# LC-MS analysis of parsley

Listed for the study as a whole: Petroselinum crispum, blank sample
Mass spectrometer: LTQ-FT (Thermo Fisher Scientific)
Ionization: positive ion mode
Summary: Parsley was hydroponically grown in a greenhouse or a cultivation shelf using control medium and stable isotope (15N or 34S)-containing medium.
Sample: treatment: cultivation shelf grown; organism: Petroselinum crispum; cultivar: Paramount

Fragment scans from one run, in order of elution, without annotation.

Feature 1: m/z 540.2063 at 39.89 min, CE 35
No.|mz|rel_int
1|257.2431|8
2|339.1556|11
3|343.1725|19
4|355.1995|33
5|356.9069|10
6|372.3427|7
7|372.9759|100
8|374.9463|8
9|378.4014|20
10|390.4823|11
11|459.6667|9
12|467.2010|9
13|504.5866|28
14|505.2662|8
15|521.1859|8
16|522.3083|63
17|523.3909|9
18|531.2176|24

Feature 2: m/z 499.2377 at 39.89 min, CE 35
No.|mz|rel_int
1|161.0059|13
2|300.9413|5
3|318.9615|9
4|320.8747|5
5|322.9679|9
6|333.1319|19
7|335.2438|29
8|337.3441|5
9|338.8643|16
10|367.1621|7
11|410.9622|4
12|412.1971|60
13|450.0034|4
14|452.3387|6
15|455.4529|12
16|463.3620|23
17|481.4623|100
18|490.4754|25

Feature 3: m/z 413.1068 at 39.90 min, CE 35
No.|mz|rel_int
1|130.1574|7
2|131.1067|4
3|249.0287|8
4|251.2421|5
5|288.2611|4
6|291.1381|5
7|301.3269|4
8|308.2178|20
9|326.2956|6
10|351.3747|11
11|368.3984|4
12|376.2744|5
13|377.2176|12
14|381.2790|6
15|394.2831|46
16|395.2355|100
17|403.3777|9

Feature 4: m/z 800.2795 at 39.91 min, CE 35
No.|mz|rel_int
1|231.0229|18
2|248.8827|16
3|253.0473|5
4|269.0612|6
5|273.0220|8
6|301.2402|7
7|319.1435|33
8|356.8783|17
9|375.0174|29
10|392.4637|10
11|393.0790|100
12|405.1797|11
13|410.2647|25
14|410.9144|50
15|423.0305|11
16|441.2538|19
17|458.9668|35
18|519.1161|4

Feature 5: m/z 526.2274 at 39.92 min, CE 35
No.|mz|rel_int
1|160.9821|4
2|311.2380|7
3|323.0386|6
4|341.0967|17
5|348.3470|4
6|358.8541|8
7|364.2848|5
8|365.2269|14
9|436.1829|5
10|460.0590|4
11|473.2820|6
12|491.0297|100
13|508.3126|9
14|511.0963|4
15|516.8569|4

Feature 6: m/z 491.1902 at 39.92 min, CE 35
No.|mz|rel_int
1|161.1315|55
2|162.0103|17
3|163.0879|100
4|164.1460|31
5|187.1670|20
6|217.0769|26
7|311.2200|49
8|312.2103|42
9|322.1694|18
10|323.2083|44
11|324.1729|34
12|341.0379|21
13|342.1882|30
14|445.9161|18
15|455.2923|36
16|456.3997|28
17|473.3846|27
18|474.3430|90

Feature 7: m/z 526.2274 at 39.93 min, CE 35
No.|mz|rel_int
1|341.2008|5
2|342.0473|6
3|365.2834|100
4|366.2630|4
5|381.2621|4
6|397.6807|4
7|445.0128|4
8|452.1338|14
9|490.4854|5
10|491.8424|30
11|509.1150|19

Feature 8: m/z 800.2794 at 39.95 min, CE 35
No.|mz|rel_int
1|231.0156|26
2|248.9591|22
3|253.1467|7
4|273.1535|6
5|286.7754|5
6|301.2272|7
7|319.1742|22
8|356.8436|19
9|374.9370|40
10|392.9033|100
11|405.2068|20
12|410.4777|17
13|411.1271|66
14|423.0207|13
15|441.1780|22
16|458.9224|20
17|572.4222|7
18|775.3530|6

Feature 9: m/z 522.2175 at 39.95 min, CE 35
No.|mz|rel_int
1|153.0102|6
2|162.9123|8
3|181.1135|100
4|306.6740|4
5|307.3201|6
6|324.3461|6
7|325.1042|32
8|341.7307|4
9|343.0280|34
10|345.2982|16
11|360.3311|8
12|382.7039|6
13|393.1113|4
14|416.3893|4
15|477.4396|4
16|485.3887|5
17|503.3464|11
18|504.4193|19

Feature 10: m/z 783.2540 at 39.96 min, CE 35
No.|mz|rel_int
1|287.1696|24
2|341.3673|12
3|359.0956|29
4|426.4536|9
5|455.1921|8
6|535.1824|100
7|606.6401|16
8|632.8415|10
9|654.4709|8
10|696.8973|9
11|727.0147|15
12|737.2363|12
13|738.5237|10
14|752.2333|12
15|758.8251|18
16|765.4679|26
17|766.5049|17
18|770.7643|12

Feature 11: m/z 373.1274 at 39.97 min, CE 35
No.|mz|rel_int
1|206.9968|3
2|219.0855|14
3|283.1669|7
4|299.1742|7
5|308.3375|6
6|309.1863|3
7|311.2205|5
8|313.1569|13
9|323.1775|4
10|324.7913|5
11|325.4001|5
12|327.0831|4
13|328.9622|5
14|337.2628|8
15|342.9982|45
16|355.1188|100

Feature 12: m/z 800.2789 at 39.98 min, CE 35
No.|mz|rel_int
1|231.0575|26
2|248.9412|17
3|253.0791|7
4|273.2503|5
5|301.1797|5
6|319.0773|27
7|338.9036|9
8|357.0531|14
9|374.9659|53
10|392.3474|9
11|392.9691|100
12|405.1719|11
13|410.8160|96
14|422.9359|14
15|440.4711|5
16|441.2159|23
17|458.8572|37
18|783.2250|5

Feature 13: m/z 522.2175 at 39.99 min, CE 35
No.|mz|rel_int
1|162.9246|6
2|181.0671|100
3|289.0137|5
4|307.2217|6
5|324.9792|23
6|343.0481|30
7|345.2949|7
8|346.1885|3
9|360.3460|8
10|398.4555|4
11|458.9717|4
12|503.2233|7
13|504.2272|10
14|505.4693|4

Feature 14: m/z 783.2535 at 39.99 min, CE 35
No.|mz|rel_int
1|287.1476|14
2|329.0280|6
3|359.2439|17
4|449.0882|10
5|508.5243|10
6|535.1251|100
7|536.4250|4
8|556.3294|5
9|630.7983|5
10|636.1623|5
11|662.9186|5
12|739.4760|4
13|747.4866|4
14|756.3632|5
15|758.5541|13
16|764.4984|8
17|765.3649|24
18|770.8470|8

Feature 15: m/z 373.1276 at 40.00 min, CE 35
No.|mz|rel_int
1|175.0076|4
2|179.1153|3
3|201.0759|3
4|219.0319|6
5|250.8921|4
6|283.1092|7
7|299.3311|4
8|310.9911|6
9|313.2861|6
10|323.2490|4
11|325.1717|3
12|327.1991|5
13|329.3263|4
14|337.1552|5
15|342.4097|4
16|343.0793|35
17|355.1087|100
18|364.2771|4

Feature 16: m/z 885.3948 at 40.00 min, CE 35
No.|mz|rel_int
1|279.2038|6
2|376.3047|6
3|411.2260|12
4|489.4084|38
5|508.4305|8
6|531.4116|13
7|567.3479|4
8|585.4323|9
9|621.4050|100
10|663.3765|35
11|675.4339|8
12|699.4937|4
13|717.2926|9
14|735.4849|10
15|753.3519|84
16|795.3634|20
17|866.7712|3

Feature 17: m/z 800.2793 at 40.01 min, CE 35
No.|mz|rel_int
1|231.0414|20
2|248.9956|16
3|253.0310|6
4|270.9965|4
5|301.1967|7
6|319.1845|27
7|357.1227|19
8|374.4550|12
9|375.1530|28
10|392.8960|100
11|405.0477|15
12|410.7867|95
13|412.0042|4
14|423.0660|13
15|441.1044|23
16|459.0314|28
17|519.1720|4
18|664.8802|3

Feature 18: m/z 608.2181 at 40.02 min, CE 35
No.|mz|rel_int
1|223.1669|7
2|231.0044|31
3|248.7543|10
4|344.3085|11
5|345.3774|11
6|357.0565|7
7|375.2750|20
8|392.8787|78
9|410.1510|13
10|410.9058|100
11|428.7898|20
12|474.0312|9
13|561.1142|8
14|562.0322|7
15|572.8369|8
16|589.2475|6
17|590.3039|21
18|590.9449|19

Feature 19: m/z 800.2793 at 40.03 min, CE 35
No.|mz|rel_int
1|248.8458|30
2|319.2106|40
3|374.7048|20
4|376.0320|16
5|392.9824|100
6|394.1003|40
7|395.0183|34
8|410.8826|59
9|412.0308|41
10|441.4688|22
11|605.2832|36
12|632.0364|17
13|657.3491|20
14|674.9736|31
15|751.9086|19
16|770.5032|19
17|784.5137|28
18|786.0096|18

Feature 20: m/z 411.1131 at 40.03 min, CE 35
No.|mz|rel_int
1|130.0286|49
2|231.1160|5
3|249.1754|100
4|287.2245|71
5|291.1077|4
6|307.1540|69
7|325.2486|17
8|341.2164|5
9|351.2122|3
10|380.1980|30
11|393.2471|84
12|402.1761|10

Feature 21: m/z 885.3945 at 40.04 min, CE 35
No.|mz|rel_int
1|376.3862|4
2|411.2875|12
3|489.3194|39
4|531.4673|19
5|567.5562|4
6|585.2747|4
7|621.3123|100
8|663.3221|34
9|675.3818|8
10|699.2270|6
11|717.4196|11
12|735.3495|10
13|752.8547|7
14|753.4982|94
15|795.4041|28
16|867.5455|7

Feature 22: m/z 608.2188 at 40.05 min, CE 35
No.|mz|rel_int
1|223.0918|8
2|231.1492|21
3|248.9520|9
4|289.2343|7
5|307.2697|6
6|342.9948|5
7|344.1829|11
8|345.1197|8
9|357.1826|6
10|375.2301|31
11|393.1647|56
12|410.3707|25
13|410.9725|100
14|428.7952|35
15|560.5646|8
16|589.3294|19
17|590.3294|21
18|590.9531|25

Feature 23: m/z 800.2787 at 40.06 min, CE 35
No.|mz|rel_int
1|231.1449|29
2|319.0508|17
3|320.1528|19
4|357.8477|16
5|375.1042|40
6|376.1343|27
7|377.0940|25
8|392.9886|100
9|393.9670|47
10|394.9974|20
11|410.7264|48
12|411.8399|61
13|441.0101|18
14|442.2131|36
15|674.0735|40
16|770.9276|17
17|784.4063|20
18|792.3831|24

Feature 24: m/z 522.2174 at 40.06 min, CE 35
No.|mz|rel_int
1|153.8562|10
2|181.0196|100
3|182.0299|77
4|295.1682|23
5|315.1525|21
6|324.9842|17
7|326.0120|11
8|343.8792|34
9|345.0309|11
10|411.4054|13
11|458.1951|13
12|459.1295|19
13|476.8642|16
14|487.1212|18
15|488.9384|16
16|502.3388|11
17|505.3447|77
18|514.1671|36

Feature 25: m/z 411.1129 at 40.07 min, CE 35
No.|mz|rel_int
1|130.0676|42
2|187.1245|3
3|230.9951|9
4|249.0723|100
5|287.1710|64
6|291.1741|3
7|307.1052|55
8|325.2680|13
9|330.2258|3
10|351.2841|4
11|368.4146|3
12|375.3004|4
13|380.2365|33
14|392.6775|33
15|393.3050|67
16|402.1536|13

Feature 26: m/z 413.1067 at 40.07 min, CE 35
No.|mz|rel_int
1|130.0082|15
2|131.0876|9
3|146.9143|8
4|183.9559|26
5|249.1144|22
6|250.1288|32
7|251.1515|20
8|287.3383|13
9|288.2136|12
10|307.1814|8
11|308.1505|22
12|309.2391|7
13|351.2758|36
14|377.3126|12
15|381.2201|10
16|394.3967|98
17|395.2249|100
18|403.6825|6

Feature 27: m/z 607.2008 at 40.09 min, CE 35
No.|mz|rel_int
1|211.0202|8
2|231.0393|11
3|344.2058|100
4|345.2592|21
5|392.8188|11
6|431.1078|13
7|445.5066|13
8|473.2567|30
9|474.2316|16
10|511.6135|9
11|533.5263|11
12|544.3607|9
13|545.3438|12
14|561.1285|41
15|570.8184|16
16|588.3203|46
17|589.3497|52
18|595.2813|14

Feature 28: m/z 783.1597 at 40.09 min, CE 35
No.|mz|rel_int
1|287.1114|28
2|329.1619|8
3|517.1656|7
4|535.1513|100
5|559.1694|5
6|577.1921|3
7|765.4108|3

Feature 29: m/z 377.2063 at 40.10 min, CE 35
No.|mz|rel_int
1|234.1385|100
2|303.2195|60

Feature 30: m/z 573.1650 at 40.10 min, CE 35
No.|mz|rel_int
1|324.0538|26
2|345.1284|16
3|364.3900|17
4|368.9256|14
5|407.3421|14
6|431.9165|15
7|444.2402|22
8|452.5338|24
9|457.2552|35
10|499.4756|14
11|508.9988|30
12|510.0309|22
13|529.2927|62
14|536.6109|68
15|537.4133|18
16|539.9329|15
17|554.3867|98
18|555.3712|100

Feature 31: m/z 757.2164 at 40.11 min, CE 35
No.|mz|rel_int
1|301.1805|7
2|463.1938|50
3|595.2626|20
4|625.3053|100

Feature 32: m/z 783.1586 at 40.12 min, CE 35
No.|mz|rel_int
1|287.0838|35
2|329.0689|6
3|517.1849|9
4|535.1460|100
5|559.2978|5
6|577.1317|6
7|764.7553|4
8|765.3975|6

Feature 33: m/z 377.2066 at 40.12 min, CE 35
No.|mz|rel_int
1|234.0966|100
2|303.2097|64

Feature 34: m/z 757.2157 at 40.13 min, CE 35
No.|mz|rel_int
1|301.2174|11
2|463.2735|51
3|595.2371|26
4|625.3443|100

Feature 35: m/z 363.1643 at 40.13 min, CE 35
No.|mz|rel_int
1|183.0433|9
2|200.9269|5
3|317.2507|4
4|327.1313|4
5|345.1203|100

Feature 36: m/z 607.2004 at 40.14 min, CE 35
No.|mz|rel_int
1|344.1750|52
2|345.3007|15
3|374.7627|13
4|392.2523|30
5|431.3062|39
6|473.2741|58
7|474.3329|19
8|477.1248|11
9|487.1538|22
10|491.4094|12
11|515.1721|13
12|559.3468|15
13|561.1190|54
14|571.0344|22
15|578.6755|12
16|588.2701|68
17|589.3568|100
18|597.7524|13

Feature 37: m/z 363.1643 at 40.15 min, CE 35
No.|mz|rel_int
1|182.9442|11
2|200.9102|6
3|327.2690|5
4|345.0781|100

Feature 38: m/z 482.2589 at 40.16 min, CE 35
No.|mz|rel_int
1|271.1877|4
2|285.1034|3
3|305.0980|4
4|334.9905|4
5|396.4100|4
6|421.2596|6
7|429.2575|4
8|429.9837|10
9|436.4964|10
10|446.3638|19
11|454.4664|5
12|464.2609|100
13|465.2588|8
14|467.8157|5
15|472.9286|11

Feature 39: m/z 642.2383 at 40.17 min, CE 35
No.|mz|rel_int
1|191.0841|38
2|233.1611|28
3|311.0125|23
4|323.2803|37
5|341.1809|22
6|355.4390|28
7|379.2141|42
8|434.3447|22
9|479.0876|29
10|542.2181|97
11|558.1025|28
12|559.0526|54
13|596.3173|51
14|605.2531|22
15|606.4163|30
16|623.2621|61
17|624.3403|100
18|632.9755|25

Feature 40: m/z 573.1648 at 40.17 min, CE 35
No.|mz|rel_int
1|309.2213|21
2|329.2788|15
3|364.1293|54
4|365.2950|48
5|411.1849|39
6|430.5039|21
7|434.3988|14
8|443.2249|27
9|451.5475|14
10|457.2302|45
11|474.3915|15
12|485.3209|15
13|499.8310|32
14|519.0322|16
15|528.3441|17
16|537.3051|14
17|554.2574|100
18|555.3593|80

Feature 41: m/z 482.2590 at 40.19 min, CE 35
No.|mz|rel_int
1|320.2553|8
2|343.1720|6
3|361.4115|9
4|390.3902|4
5|401.3519|6
6|417.8947|5
7|421.1472|7
8|429.8694|4
9|436.3080|11
10|437.3473|9
11|438.2390|6
12|445.3647|4
13|446.3624|19
14|461.3553|4
15|463.8028|55
16|464.4745|100
17|465.3295|20
18|473.2628|10

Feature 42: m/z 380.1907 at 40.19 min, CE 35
No.|mz|rel_int
1|129.1077|5
2|234.0132|25
3|235.1768|47
4|236.1699|55
5|237.2397|19
6|272.2585|4
7|303.1934|17
8|304.1250|18
9|305.1759|100
10|306.2311|13
11|308.3820|4
12|318.2221|5
13|344.3541|7
14|352.0515|4
15|361.4237|15
16|362.2127|76
17|363.2623|5
18|370.9070|4

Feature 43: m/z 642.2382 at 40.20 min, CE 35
No.|mz|rel_int
1|233.0491|14
2|334.3960|16
3|335.2917|15
4|379.2312|30
5|444.1962|12
6|476.2656|12
7|479.1818|25
8|513.2510|13
9|542.0931|82
10|543.1647|32
11|558.4068|25
12|559.1221|38
13|598.4160|22
14|606.6314|38
15|620.3034|35
16|623.2225|100
17|624.3508|54
18|632.9877|22

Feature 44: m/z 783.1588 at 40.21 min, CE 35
No.|mz|rel_int
1|287.0795|44
2|288.1503|30
3|329.1452|6
4|330.2080|6
5|517.2327|7
6|518.2249|8
7|535.1653|75
8|536.2510|100
9|559.2515|4
10|560.2667|5
11|577.1839|3
12|578.2241|6
13|748.2845|6
14|765.5452|11
15|766.5203|12

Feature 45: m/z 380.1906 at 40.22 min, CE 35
No.|mz|rel_int
1|129.0689|9
2|169.1826|5
3|175.9174|5
4|234.1135|24
5|235.1420|67
6|236.1932|85
7|237.1432|11
8|297.1401|6
9|303.2538|5
10|305.2371|83
11|306.2574|15
12|308.1667|5
13|334.0563|10
14|336.2014|8
15|344.3419|9
16|347.8778|6
17|361.3186|21
18|362.2701|100

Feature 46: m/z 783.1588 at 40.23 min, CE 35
No.|mz|rel_int
1|287.0443|47
2|288.0858|15
3|311.0965|3
4|329.2341|7
5|330.0910|4
6|449.1055|5
7|517.4166|10
8|518.2118|6
9|535.2198|65
10|536.2651|100
11|559.4791|4
12|560.2432|4
13|578.2971|3
14|679.5861|4
15|747.8682|4
16|765.1701|5
17|766.2687|12

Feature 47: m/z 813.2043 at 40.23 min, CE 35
No.|mz|rel_int
1|271.1472|62
2|433.1740|83
3|519.2323|17
4|595.1671|9
5|637.2239|8
6|651.2718|13
7|681.2455|100
8|727.1974|9
9|795.1773|7

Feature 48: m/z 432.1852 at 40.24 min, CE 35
No.|mz|rel_int
1|131.1338|6
2|149.0962|41
3|173.1569|4
4|248.2338|6
5|249.0342|40
6|275.1136|3
7|284.0902|12
8|293.2891|7
9|300.1430|4
10|303.2159|4
11|343.2364|7
12|361.1009|71
13|377.9782|9
14|378.8823|100
15|396.2511|11
16|396.9131|5
17|413.4926|13
18|414.3357|16

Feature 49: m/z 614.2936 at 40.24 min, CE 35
No.|mz|rel_int
1|308.0026|11
2|310.7430|15
3|366.3917|21
4|384.8850|12
5|390.3890|12
6|424.3527|9
7|433.0987|10
8|452.3050|10
9|467.3284|14
10|470.2969|11
11|484.9540|17
12|517.4158|14
13|528.2181|10
14|569.3112|100
15|570.3790|87
16|582.6473|13
17|595.4357|59
18|596.4373|37

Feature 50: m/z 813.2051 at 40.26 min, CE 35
No.|mz|rel_int
1|271.1819|65
2|433.2236|84
3|519.2418|16
4|565.3740|3
5|595.2275|7
6|637.3097|6
7|650.5939|4
8|651.4001|6
9|681.2568|100
10|727.3458|8

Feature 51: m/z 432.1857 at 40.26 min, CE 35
No.|mz|rel_int
1|131.1216|9
2|149.0826|45
3|173.0412|7
4|231.0617|5
5|248.9427|56
6|269.1519|4
7|284.1874|11
8|293.2971|5
9|303.0911|6
10|343.1545|12
11|361.1502|84
12|378.2456|24
13|378.9497|100
14|391.3690|5
15|395.6910|6
16|396.3484|15
17|413.3334|21
18|414.3835|46

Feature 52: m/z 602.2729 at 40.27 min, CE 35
No.|mz|rel_int
1|266.9694|4
2|273.9766|5
3|277.3039|7
4|285.0958|8
5|308.1024|8
6|419.3199|12
7|436.2910|4
8|437.3749|53
9|455.3015|40
10|473.1856|12
11|491.3806|8
12|509.3337|10
13|527.3688|4
14|548.2075|4
15|565.5864|20
16|566.3734|53
17|583.4266|20
18|584.3231|100

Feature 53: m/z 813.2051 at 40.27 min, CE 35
No.|mz|rel_int
1|271.0880|85
2|272.0814|16
3|433.1861|98
4|434.1990|29
5|519.2789|14
6|520.3313|7
7|595.1417|10
8|596.2573|6
9|637.1632|5
10|638.2772|3
11|651.3093|10
12|663.2147|5
13|681.1956|100
14|682.2250|51
15|727.2825|14
16|728.1931|6
17|795.3572|4
18|796.2240|4

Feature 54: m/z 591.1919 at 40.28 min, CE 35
No.|mz|rel_int
1|375.3039|21
2|408.1676|19
3|410.3089|23
4|415.2508|35
5|429.3799|30
6|458.5339|25
7|510.4570|26
8|516.9467|51
9|524.0973|19
10|525.8850|27
11|545.3798|26
12|553.1796|30
13|554.9362|34
14|560.3771|18
15|561.5424|15
16|572.3039|88
17|573.3918|100
18|581.3704|50

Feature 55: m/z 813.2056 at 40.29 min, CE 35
No.|mz|rel_int
1|271.0843|74
2|272.1544|14
3|433.1628|100
4|434.2415|24
5|519.2575|12
6|520.2372|6
7|565.3226|3
8|595.1815|11
9|596.2946|5
10|637.1736|6
11|638.3658|3
12|651.2826|8
13|663.1746|5
14|681.2114|93
15|682.2878|40
16|727.1259|12
17|728.1812|5
18|770.2368|3

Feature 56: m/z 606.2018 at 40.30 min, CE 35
No.|mz|rel_int
1|230.9700|32
2|248.9356|25
3|355.2446|10
4|374.3893|24
5|375.1539|21
6|391.1533|14
7|392.2388|54
8|393.0214|59
9|408.8419|53
10|410.2711|22
11|410.8732|100
12|426.7769|25
13|473.2736|34
14|491.4296|32
15|562.3568|21
16|587.2339|34
17|588.4651|52
18|589.3527|36

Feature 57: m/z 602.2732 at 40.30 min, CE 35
No.|mz|rel_int
1|267.1430|4
2|277.1861|11
3|285.0607|6
4|308.1786|7
5|414.1787|4
6|419.3876|11
7|437.3268|66
8|454.2361|4
9|455.2581|42
10|473.2755|14
11|491.4110|5
12|509.3716|13
13|548.2687|4
14|565.3824|14
15|566.4415|53
16|583.2619|17
17|584.2690|100

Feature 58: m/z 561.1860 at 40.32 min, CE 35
No.|mz|rel_int
1|223.1478|26
2|232.0500|18
3|311.2759|18
4|349.2283|16
5|351.1301|17
6|357.2081|27
7|381.7106|18
8|425.1531|19
9|426.0108|19
10|429.0461|23
11|440.3102|78
12|457.1772|19
13|487.9017|15
14|499.3748|28
15|517.5599|40
16|542.5023|89
17|543.3702|100
18|552.3224|37

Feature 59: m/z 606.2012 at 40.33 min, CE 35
No.|mz|rel_int
1|202.9655|10
2|231.0207|40
3|248.9459|30
4|374.8378|45
5|390.9911|18
6|392.2147|45
7|393.0679|93
8|408.9750|76
9|410.3279|30
10|411.0568|100
11|426.6605|29
12|473.3752|36
13|491.2712|43
14|562.5047|30
15|571.4641|14
16|587.2258|31
17|588.4052|57
18|589.2278|54

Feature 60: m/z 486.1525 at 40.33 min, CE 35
No.|mz|rel_int
1|145.0675|5
2|211.1145|22
3|254.0628|6
4|339.9757|5
5|357.1076|100
6|411.2474|11
7|467.2683|4
8|468.3548|4
